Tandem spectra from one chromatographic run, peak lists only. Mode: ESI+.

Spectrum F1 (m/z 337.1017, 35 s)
**major (above 25% of base peak)** 337.1020
**minor (below 25%)** 120.0798, 127.0867, 130.0327, 144.0636, 155.0791, 158.0148, 188.1470, 200.0335, 209.0607, 218.0392, 218.0648, 240.9262, 261.9305, 266.9785, 273.0163, 274.9749, 312.9142, 326.1522, 330.1783, 331.2153, 333.0097

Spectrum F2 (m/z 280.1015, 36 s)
**major (above 25% of base peak)** 84.0469, 104.0532, 116.0720, 136.0753, 150.0579
**minor (below 25%)** 117.0361, 121.0705, 123.0843, 133.0318, 133.0833, 136.0350, 137.0797, 149.0383, 168.0647, 170.0544, 170.0870, 216.0706, 230.1092, 257.0445, 263.1187, 264.1240, 278.1001

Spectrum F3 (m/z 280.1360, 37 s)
**major (above 25% of base peak)** 116.0720, 136.0756, 150.0566
**minor (below 25%)** 84.0488, 97.1042, 104.0525, 114.0534, 116.1122, 117.0770, 122.0686, 130.0460, 133.0294, 134.0325, 151.0238, 160.0416, 168.0612, 216.0712, 252.1674, 254.9022, 262.0699, 278.1141, 280.1388

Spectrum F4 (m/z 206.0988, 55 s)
**major (above 25% of base peak)** 146.0602, 188.0695
**minor (below 25%)** 118.0660, 132.0812, 144.0797, 159.0913, 189.0731

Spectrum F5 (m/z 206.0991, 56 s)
**major (above 25% of base peak)** 146.0592, 188.0691
**minor (below 25%)** 118.0659, 132.0817, 143.0724, 144.0798, 159.0923, 170.0601, 189.0712

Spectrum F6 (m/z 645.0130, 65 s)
**major (above 25% of base peak)** 83.0270, 379.1270, 379.8737, 387.0268, 392.8640, 393.4221, 399.0060, 399.9409, 400.2530, 438.0605, 470.4212, 482.0604, 485.9197, 488.0368, 499.8701, 506.0101, 514.1431, 523.2748, 524.5606, 534.9905, 560.1122, 574.5847

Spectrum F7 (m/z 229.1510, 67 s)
**major (above 25% of base peak)** 86.0980, 116.0708, 229.1504
**minor (below 25%)** 158.1135, 183.1151, 186.9915, 204.9617

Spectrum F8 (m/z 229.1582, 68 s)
**major (above 25% of base peak)** 86.0991, 116.0720
**minor (below 25%)** 117.0734, 138.0220, 146.9944, 204.9657

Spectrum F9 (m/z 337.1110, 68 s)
**major (above 25% of base peak)** 103.0525, 112.9939, 117.0572, 125.0998, 130.0655, 204.8924, 205.0251, 229.0408, 296.9622, 314.8498, 321.1467, 331.2157
**minor (below 25%)** 129.1012, 131.0738, 290.9452, 294.0158, 311.0855, 314.8948, 316.9470, 328.9981, 333.2713, 335.1582

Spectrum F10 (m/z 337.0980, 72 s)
**major (above 25% of base peak)** 337.1018
**minor (below 25%)** 83.0244, 97.0609, 124.1144, 130.0635, 134.9717, 146.0424, 182.0769, 185.0958, 192.9178, 206.0116, 206.0820, 252.9022, 294.1181, 302.9925, 305.9218, 314.1083, 314.9114, 316.0728, 319.0094, 332.2104, 335.2168

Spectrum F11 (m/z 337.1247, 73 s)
**major (above 25% of base peak)** 76.0415, 130.0676, 183.0011, 185.0366, 192.0691, 195.0600, 195.9553, 206.0331, 216.0921, 219.0189, 238.9756, 275.9498, 293.8620, 294.9207, 307.8770, 313.1972, 317.9398, 325.0025, 331.2140, 335.0061, 335.1818
**minor (below 25%)** 216.9682

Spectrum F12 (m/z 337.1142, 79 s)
**major (above 25% of base peak)** 135.0772, 146.0216, 159.0084, 170.9791, 191.0909, 193.1089, 196.1240, 203.9259, 218.9973, 221.1315, 260.9803, 273.9826, 278.0558, 279.9112

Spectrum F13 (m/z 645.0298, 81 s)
**major (above 25% of base peak)** 159.1127, 177.0291, 182.0859, 302.9923, 306.0277, 319.8521, 356.7725, 385.9798, 389.0572, 398.9583, 415.9687, 428.4744, 440.9921, 460.9575, 482.3365, 496.3033, 504.9679, 507.8969, 539.7296, 555.0889, 559.0035, 610.8889

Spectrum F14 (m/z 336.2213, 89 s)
**major (above 25% of base peak)** 206.1136, 336.2229
**minor (below 25%)** 114.0902, 145.0470, 165.0403, 176.0291, 194.9318, 195.0460, 228.0271, 272.1325, 273.2618, 277.1928, 282.0286, 283.0372, 297.0523, 311.8405, 315.0000, 318.2178, 331.2158, 334.1817

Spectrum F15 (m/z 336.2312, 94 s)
**major (above 25% of base peak)** 135.0743, 188.9998, 195.0031, 206.1135, 284.0816, 300.0410, 336.2340
**minor (below 25%)** 169.0168, 210.0344, 220.1263, 224.0210, 240.0766, 249.8918, 250.9524, 260.0429, 273.0291, 282.0242, 301.0393, 319.2036, 323.0568, 323.9915, 331.2210

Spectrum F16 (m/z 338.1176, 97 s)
**major (above 25% of base peak)** 130.0623, 205.0872, 246.0374, 274.9372, 282.0235, 300.0298, 308.8999, 336.2044
**minor (below 25%)** 124.0424, 173.0822, 176.0712, 180.0346, 200.0009, 201.0080, 206.1129, 208.0153, 223.0426, 226.9646, 234.9513, 238.0159, 273.0240, 301.0270

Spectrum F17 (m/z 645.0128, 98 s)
**major (above 25% of base peak)** 110.0596, 250.9160, 265.9918, 303.9298, 339.2187, 428.8367, 457.7126, 463.8284, 472.5430, 491.8705, 516.0605, 527.3120, 539.8311, 545.3427, 545.7757, 563.7368, 574.6811, 577.8164, 586.6879, 592.9103, 598.9800, 614.3054

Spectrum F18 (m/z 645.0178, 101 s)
**major (above 25% of base peak)** 83.0260, 130.9965, 174.0551, 184.0283, 195.0898, 274.9915, 326.8265, 361.0364, 406.9913, 410.0068, 422.2570, 433.9707, 484.3804, 485.7795, 494.8631, 498.8490, 499.8268, 503.1891, 534.7965, 542.9196, 578.0145, 606.8312

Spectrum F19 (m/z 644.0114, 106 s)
**major (above 25% of base peak)** 644.0146
**minor (below 25%)** 204.0839, 262.0458, 323.8432, 332.8820, 370.9862, 422.3190, 426.4687, 429.9394, 436.8788, 440.0916, 444.4460, 449.5307, 454.5144, 455.4013, 559.4147, 561.1296, 565.9314, 579.6968, 583.3768, 614.4763, 642.0900

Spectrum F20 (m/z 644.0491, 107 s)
**major (above 25% of base peak)** 235.0957, 316.2439, 370.3619, 376.4458, 400.4845, 410.8760, 440.2826, 457.3414, 475.7979, 476.0636, 490.3943, 503.3713, 510.4690, 515.7913, 518.6030, 533.9142, 558.1441, 568.6631, 573.8707, 574.8426, 602.2644, 640.9909

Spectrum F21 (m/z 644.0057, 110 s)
**major (above 25% of base peak)** 644.0092
**minor (below 25%)** 126.0551, 152.0358, 185.0446, 230.0299, 268.8993, 344.9283, 385.0957, 438.4412, 439.6870, 442.4933, 462.8502, 470.0471, 483.5479, 493.5141, 508.2951, 513.3145, 520.9460, 548.6913, 552.8378, 577.9458, 641.0470

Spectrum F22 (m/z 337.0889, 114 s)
**major (above 25% of base peak)** 86.0895, 120.0885, 130.0657, 132.9288, 201.1195, 246.0561, 246.9150, 250.9299, 263.0399, 271.9929, 276.9673, 278.0624, 287.9097, 295.1187, 321.8220
**minor (below 25%)** 131.0671, 189.1246, 240.1059, 248.1404, 269.9688, 296.1382, 335.1654

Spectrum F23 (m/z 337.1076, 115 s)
**major (above 25% of base peak)** 337.1061
**minor (below 25%)** 120.0824, 130.0668, 175.1189, 176.9813, 195.0123, 203.0186, 247.1477, 248.1544, 255.0524, 268.1648, 269.1303, 271.0067, 277.1367, 287.0444, 296.9347, 311.1832, 312.1224, 312.9195, 312.9714, 332.2344, 335.1063

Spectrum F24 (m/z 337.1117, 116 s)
**major (above 25% of base peak)** 337.1077
**minor (below 25%)** 85.0303, 121.0870, 176.0676, 195.0084, 207.1146, 217.9747, 219.1544, 221.0289, 246.9195, 253.9878, 264.0273, 267.1261, 291.0471, 296.9067, 305.9608, 315.2086, 315.9568, 328.9087, 332.2143, 333.0753, 335.1418

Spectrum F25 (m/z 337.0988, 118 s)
**major (above 25% of base peak)** 337.1033
**minor (below 25%)** 120.0810, 177.0231, 194.9051, 200.8561, 233.1722, 235.0735, 243.9986, 294.9174, 295.2007, 296.1219, 302.1404, 303.3538, 320.9099, 327.0983, 329.1005, 329.2000, 333.9229

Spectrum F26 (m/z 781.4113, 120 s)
**major (above 25% of base peak)** 187.1056, 781.4111
**minor (below 25%)** 171.1111, 181.0997, 199.1010, 200.0947, 201.1316, 227.1089, 229.1186, 326.1614, 349.3777, 355.1984, 358.7275, 367.1981, 407.1907, 428.2199, 431.9618, 496.0662, 512.7484, 513.1617, 553.3254, 655.6976

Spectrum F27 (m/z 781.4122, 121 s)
**major (above 25% of base peak)** 187.1071, 781.4150
**minor (below 25%)** 169.0916, 171.1119, 174.9008, 199.1032, 226.1177, 229.1142, 258.1450, 292.2485, 355.1979, 356.2069, 367.2024, 368.2095, 397.2049, 401.0421, 454.1800, 543.3119, 553.2911, 595.3074, 596.3104, 647.9212

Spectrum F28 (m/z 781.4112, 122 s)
**major (above 25% of base peak)** 187.1084, 355.1990, 781.4054
**minor (below 25%)** 169.0965, 171.1086, 181.0941, 199.1057, 268.1576, 326.1682, 366.8458, 367.1966, 397.2027, 399.2242, 547.9861, 553.2949, 554.2921, 571.1338, 589.0123, 595.3252, 616.4999, 644.0128, 658.7757

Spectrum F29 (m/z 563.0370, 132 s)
**major (above 25% of base peak)** 293.0119
**minor (below 25%)** 272.0052, 272.0316, 294.0131, 295.0135, 344.9966, 466.9506

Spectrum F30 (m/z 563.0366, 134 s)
**major (above 25% of base peak)** 293.0118
**minor (below 25%)** 156.0091, 271.0282, 293.1696, 294.0211, 295.0123, 311.0189, 363.0080, 425.9366, 475.3687, 502.2263, 507.4839

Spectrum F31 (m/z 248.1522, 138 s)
**major (above 25% of base peak)** 155.1154, 225.0922, 248.1515
**minor (below 25%)** 81.0356, 107.0513, 121.0298, 148.0775, 163.0001, 176.1407, 196.1188, 205.9985, 207.0681, 217.0301, 218.0857, 219.0229, 226.0551, 226.0938, 227.1429, 229.2036, 235.0669, 235.0858, 241.1138

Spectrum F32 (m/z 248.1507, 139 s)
**major (above 25% of base peak)** 225.0884, 229.1992, 248.1520
**minor (below 25%)** 75.9116, 84.0850, 104.0640, 112.1111, 115.1017, 119.0474, 120.0571, 128.0923, 155.1167, 163.0355, 184.1804, 203.2198, 209.0557, 212.8871, 219.1394, 226.0883, 234.1104, 239.1083, 240.1020

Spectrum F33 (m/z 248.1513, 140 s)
**major (above 25% of base peak)** 225.0894, 229.2004, 248.1516
**minor (below 25%)** 91.0600, 107.0521, 113.0730, 119.0491, 120.0555, 129.1376, 155.1183, 156.1223, 163.0384, 179.0836, 203.2193, 212.1716, 213.0850, 226.0965, 227.1460, 230.2065, 239.1012, 240.1116, 240.1428

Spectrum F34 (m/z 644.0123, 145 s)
**major (above 25% of base peak)** 644.0120
**minor (below 25%)** 95.0788, 144.0449, 182.9308, 203.7993, 249.1086, 320.9821, 330.0551, 341.0840, 363.0952, 365.0378, 374.0434, 394.8660, 398.4910, 400.2217, 439.6655, 440.0892, 443.3472, 454.0042, 502.5683, 567.0300, 623.0193

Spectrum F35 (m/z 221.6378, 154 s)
**major (above 25% of base peak)** 107.0497, 206.1171
**minor (below 25%)** 77.0400, 84.9595, 97.9818, 99.0971, 108.0545, 121.0654, 148.0631, 171.1492, 176.0724, 179.0986, 189.0955, 189.8643, 197.0627, 198.9299, 203.0696, 207.1200

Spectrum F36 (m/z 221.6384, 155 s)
**major (above 25% of base peak)** 107.0512, 206.1168
**minor (below 25%)** 108.0546, 121.0638, 132.9614, 139.1009, 148.1199, 149.0542, 152.9521, 163.0090, 176.0768, 195.0134, 197.0220, 207.1214

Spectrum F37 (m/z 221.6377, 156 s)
**major (above 25% of base peak)** 107.0497, 206.1153
**minor (below 25%)** 107.0185, 108.0528, 121.0621, 136.9338, 146.1549, 149.0593, 149.9392, 152.0712, 164.0482, 176.0205, 179.0654, 180.0121, 180.0582, 189.1325, 192.0123, 203.0674, 207.1187

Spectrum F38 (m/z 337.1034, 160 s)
**major (above 25% of base peak)** 337.1060
**minor (below 25%)** 87.0494, 91.0559, 96.9916, 97.0354, 99.0513, 120.0795, 128.1098, 130.0819, 151.0007, 161.0103, 164.0146, 205.8130, 229.0439, 238.9136, 271.0544, 303.0454, 313.0695, 318.0468, 327.0514, 331.2138, 335.1884

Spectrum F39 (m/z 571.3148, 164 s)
**major (above 25% of base peak)** 206.1145, 569.3158, 571.3159
**minor (below 25%)** 205.1326, 277.1894, 294.2207, 326.9435, 333.1098, 387.0457, 405.2510, 406.2624, 425.2287, 442.2645, 443.2749, 471.5360, 487.2870, 490.1060, 494.1201, 494.8880, 549.5270, 569.0730, 569.1682

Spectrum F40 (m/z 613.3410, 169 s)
**major (above 25% of base peak)** 613.3465
**minor (below 25%)** 217.1097, 314.8825, 390.1963, 407.3781, 437.1098, 464.0198, 471.0630, 487.0819, 488.4089, 496.2547, 498.2688, 502.9605, 513.1487, 522.0289, 529.0420, 573.1326, 573.2065, 592.3236, 592.3899, 610.3984, 611.3944

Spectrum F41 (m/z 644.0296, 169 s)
**major (above 25% of base peak)** 194.1560, 204.9914, 240.1331, 247.1269, 249.0967, 298.1731, 353.0634, 381.4706, 418.3117, 422.8356, 449.8192, 477.1191, 478.5363, 483.4552, 506.0062, 578.3609, 603.0607, 612.3080, 622.0260, 641.3282, 642.3119, 642.3414

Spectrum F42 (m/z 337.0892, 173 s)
**major (above 25% of base peak)** 112.1131, 120.0781, 156.1408, 157.1013, 158.0921, 164.0762, 189.0180, 199.0833, 203.9439, 211.0676, 214.9280, 226.0203, 236.1650, 245.0644, 259.9719, 269.9720, 287.9580, 293.0858, 295.9978, 309.9498, 313.1940, 327.0840

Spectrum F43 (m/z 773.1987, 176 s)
**major (above 25% of base peak)** 147.0428, 303.0500, 309.0925
**minor (below 25%)** 121.1014, 148.1235, 164.0574, 165.0523, 213.1273, 291.0891, 303.0174, 304.0410, 314.7368, 349.0001, 384.2503, 531.9836, 565.5825, 597.0169, 601.1937, 611.7847, 612.6563, 663.8259, 734.2947

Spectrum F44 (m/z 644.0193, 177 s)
**major (above 25% of base peak)** 644.0169
**minor (below 25%)** 379.9433, 386.8524, 390.4002, 393.1270, 425.0249, 444.9869, 478.1656, 480.0739, 502.3575, 508.2572, 528.4191, 536.0234, 557.1052, 557.8532, 563.6910, 567.8094, 568.2170, 568.3253, 626.6769, 640.8375, 641.0238

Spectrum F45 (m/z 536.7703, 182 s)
**major (above 25% of base peak)** 527.7616, 528.2629, 528.7730
**minor (below 25%)** 112.0738, 114.0281, 163.0625, 165.0903, 183.1127, 228.0798, 235.0352, 242.0083, 320.0064, 329.0827, 333.8957, 388.9588, 391.0749, 414.4720, 436.9797, 456.0422, 460.6543, 500.2051, 503.7853

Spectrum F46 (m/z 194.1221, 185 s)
**major (above 25% of base peak)** 101.0953, 110.9762, 117.0910, 128.0509, 130.0164, 134.0453, 150.9794, 152.9328, 157.0208, 158.0213, 159.1890, 167.0166, 170.0320, 173.0481, 175.0183, 180.0024, 187.0254, 188.9694

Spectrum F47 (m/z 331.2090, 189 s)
**major (above 25% of base peak)** 150.0620, 155.0674, 176.0817, 176.1050, 185.0710, 198.1469, 203.0203, 208.0476, 217.0261, 219.0729, 225.1227, 245.0643, 273.0928, 279.1382, 299.1036, 301.1564, 313.2398, 322.9956, 324.7794, 328.0876, 329.1473, 329.1895

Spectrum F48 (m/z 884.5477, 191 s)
**major (above 25% of base peak)** 199.1088, 658.3777, 884.5545
**minor (below 25%)** 171.1079, 181.1065, 203.0899, 216.1456, 294.1808, 299.1043, 312.1838, 316.1978, 330.1754, 378.1756, 478.4624, 527.2725, 574.8950, 659.3813, 678.7164, 753.4449, 754.4392, 772.4758, 813.3990

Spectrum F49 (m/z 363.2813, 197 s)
**major (above 25% of base peak)** 291.2066, 344.2776, 363.2822
**minor (below 25%)** 107.0833, 121.1049, 147.1139, 152.1049, 153.1184, 195.1003, 246.1564, 269.9205, 272.8846, 274.1897, 275.1934, 304.9507, 306.0273, 314.9712, 330.0800, 333.2857, 339.2252, 345.2501, 346.2443

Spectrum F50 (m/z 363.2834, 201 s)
**major (above 25% of base peak)** 216.1397, 344.2701, 345.2475, 363.2820
**minor (below 25%)** 135.1144, 138.0884, 149.0525, 149.1023, 174.0188, 188.1341, 192.9644, 255.1265, 266.1505, 273.2026, 274.1809, 291.2037, 305.1183, 310.0602, 334.1524, 334.2472, 339.2334, 351.9677

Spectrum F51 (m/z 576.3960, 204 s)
**major (above 25% of base peak)** 157.0632, 157.1001, 158.9415, 253.1902, 315.1483, 319.2437, 357.7604, 371.0598, 395.9583, 398.1028, 435.1754, 445.9298, 459.8339, 467.4142, 467.5649, 475.0645, 482.2955, 496.3593, 496.5724, 496.7319, 513.7792, 573.7396

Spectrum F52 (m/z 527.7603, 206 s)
**major (above 25% of base peak)** 527.7647
**minor (below 25%)** 85.0314, 95.0545, 123.0807, 137.1064, 202.8752, 214.9903, 257.0291, 263.1368, 280.8849, 297.0615, 311.0719, 330.8894, 340.3586, 346.9161, 378.0274, 390.1798, 409.4263, 466.5261, 483.9570, 489.0406, 510.2376

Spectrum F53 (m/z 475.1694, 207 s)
**major (above 25% of base peak)** 299.1367, 475.1648
**minor (below 25%)** 85.0325, 161.0964, 182.0936, 183.0908, 189.1252, 201.9602, 211.0827, 211.1181, 225.0982, 232.0058, 239.1177, 240.1076, 256.1487, 271.1396, 299.0861, 300.1456, 341.2281, 361.9799, 432.2598, 442.8579

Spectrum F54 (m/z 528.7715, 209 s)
**major (above 25% of base peak)** 528.7715
**minor (below 25%)** 110.0737, 140.0671, 147.1178, 215.1794, 255.2216, 295.1099, 329.0287, 355.2227, 373.4093, 410.8850, 415.2426, 416.3419, 416.4811, 448.9859, 457.1989, 463.2462, 479.0927, 479.1404, 519.7660, 520.0872, 520.2796

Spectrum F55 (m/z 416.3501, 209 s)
**major (above 25% of base peak)** 416.3456
**minor (below 25%)** 114.0919, 118.0917, 161.1317, 162.1362, 216.8566, 218.1866, 231.1103, 250.0287, 255.2079, 277.9912, 299.1365, 322.1422, 328.7121, 331.2075, 334.1311, 336.9890, 338.1103, 363.9915, 379.3929, 386.1821, 405.2508

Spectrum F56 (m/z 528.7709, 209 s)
**major (above 25% of base peak)** 528.7722
**minor (below 25%)** 96.0838, 145.0479, 161.1319, 163.0628, 173.1288, 256.2102, 286.9551, 329.9235, 347.0966, 353.1139, 370.9266, 394.9582, 410.2701, 416.3437, 431.2374, 443.8567, 457.1956, 457.7078, 479.1360, 520.2614, 520.7682

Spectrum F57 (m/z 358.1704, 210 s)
**major (above 25% of base peak)** 358.1703
**minor (below 25%)** 86.1029, 175.0602, 176.0080, 177.0078, 191.0387, 193.0971, 204.0860, 214.0984, 218.0464, 219.0176, 221.9184, 250.1509, 257.0001, 267.1727, 269.0667, 291.9126, 298.9822, 317.0796, 320.1598, 329.0854, 356.2274

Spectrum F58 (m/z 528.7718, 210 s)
**major (above 25% of base peak)** 528.7724
**minor (below 25%)** 147.1148, 163.1443, 225.0420, 243.0395, 249.1497, 250.1180, 257.1675, 331.2089, 332.0291, 341.3250, 381.0759, 416.3454, 438.7353, 457.2050, 463.5435, 465.0547, 473.5273, 479.1417, 509.8359, 519.7707, 520.2667

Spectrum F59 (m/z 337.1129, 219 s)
**major (above 25% of base peak)** 89.0600, 118.9224, 127.0584, 142.9373, 147.1197, 173.0808, 182.9952, 188.9798, 207.0579, 208.0559, 221.0042, 252.0589, 270.0033, 275.0122, 281.0065, 292.9453, 309.9353, 312.7651, 312.9068, 315.0836, 324.8860, 335.1454

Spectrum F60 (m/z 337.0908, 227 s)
**major (above 25% of base peak)** 99.0468, 151.0741, 169.0921, 204.8894, 222.1306, 245.0180, 266.0410, 271.1266, 278.0147, 282.0952, 286.9470, 291.2751, 292.9680, 295.1712, 302.0471, 302.0999, 303.8932, 310.3764, 313.1997, 316.0066, 324.0484, 331.2204

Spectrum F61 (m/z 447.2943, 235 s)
**major (above 25% of base peak)** 428.1269, 447.2924
**minor (below 25%)** 81.0251, 161.0616, 202.0525, 240.0172, 278.9955, 280.2792, 300.1023, 312.2192, 339.0865, 341.9116, 388.8303, 392.1138, 396.3078, 396.8580, 414.0824, 415.3549, 416.7634, 417.9851, 438.4202, 445.1794

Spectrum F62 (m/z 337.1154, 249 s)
**major (above 25% of base peak)** 91.0543, 174.9984, 175.9815, 181.1195, 185.1330, 200.9594, 206.8887, 208.9414, 221.1245, 241.1896, 260.9202, 277.1816, 281.0667, 294.0046, 299.1852, 308.9229, 313.1559, 313.1977, 313.9502, 315.6686, 331.2122, 335.0890

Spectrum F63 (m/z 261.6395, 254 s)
**major (above 25% of base peak)** 223.1123, 232.1213, 241.1263, 250.1304
**minor (below 25%)** 79.0261, 128.0667, 133.0985, 161.1299, 163.0702, 168.0873, 175.0298, 182.0931, 183.0077, 185.1321, 191.0933, 195.0887, 201.1014, 208.0022, 213.1009, 214.1006, 232.0463, 242.1246

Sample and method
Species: Homo sapiens
Instrument: impact
Sample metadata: time: day 2; extract: ethanol-water (9:1); clinical group: healthy; method: C18 reverse phase, ESI positive, Maxis Impact HD; material: feces
Title: Malawi Legume Study
Accession: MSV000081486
